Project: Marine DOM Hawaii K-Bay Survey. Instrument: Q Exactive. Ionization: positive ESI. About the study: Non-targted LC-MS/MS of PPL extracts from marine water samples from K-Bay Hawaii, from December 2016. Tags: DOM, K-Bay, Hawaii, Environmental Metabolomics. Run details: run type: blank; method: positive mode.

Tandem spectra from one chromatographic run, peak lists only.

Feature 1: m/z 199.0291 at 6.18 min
97.0077 18
106.9920 43
125.0026 100
128.9507 33
135.9453 13
146.9613 27
153.9560 10
158.0030 49
158.9613 15
176.0134 32

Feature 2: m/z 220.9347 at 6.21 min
90.9768 100
91.0543 11
119.0492 41
135.0443 13
163.0392 27
163.0752 6
174.9853 48
178.1228 42
198.0009 25

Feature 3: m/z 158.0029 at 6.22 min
78.9973 8
90.9768 7
97.0078 42
106.9921 38
125.0026 100
128.9508 9
135.9454 5
146.9614 6
148.0185 3
153.9561 3

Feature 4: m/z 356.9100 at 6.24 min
90.9767 100
220.9352 71
288.9218 33
348.2598 3

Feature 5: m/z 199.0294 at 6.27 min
97.0077 17
106.9920 46
125.0026 100
128.9508 40
135.9454 13
146.9614 27
153.9559 9
158.0031 48
158.9615 12
176.0135 31

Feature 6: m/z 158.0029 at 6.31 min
78.9973 7
90.9767 8
97.0077 45
106.9920 38
125.0026 100
128.9508 9
135.9455 5
146.9614 8
148.0184 4
153.9561 3

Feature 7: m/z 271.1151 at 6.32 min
100.1078 3
195.1768 3
202.0416 3
225.1104 5
230.1396 6
254.2481 6
271.1153 100

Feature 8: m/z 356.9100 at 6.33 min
90.9768 100
149.0112 3
202.8883 3
220.9346 89
288.7557 3
288.9217 38
347.8095 3

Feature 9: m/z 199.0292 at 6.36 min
97.0077 15
106.9921 45
125.0026 100
128.9508 35
135.9454 13
146.9614 26
153.9560 8
158.0031 47
158.9615 12
176.0136 30

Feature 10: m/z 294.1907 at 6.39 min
79.9344 6
82.8752 6
90.9768 100
93.9333 5
105.0698 7
158.9641 47
193.9741 8
266.8927 16

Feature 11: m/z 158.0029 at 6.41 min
78.9973 8
90.9767 8
97.0077 43
106.9920 38
125.0026 100
128.9507 8
135.9453 4
146.9614 6
148.0187 3
153.9560 4

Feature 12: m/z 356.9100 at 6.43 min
90.9767 100
220.9348 81
288.9212 29
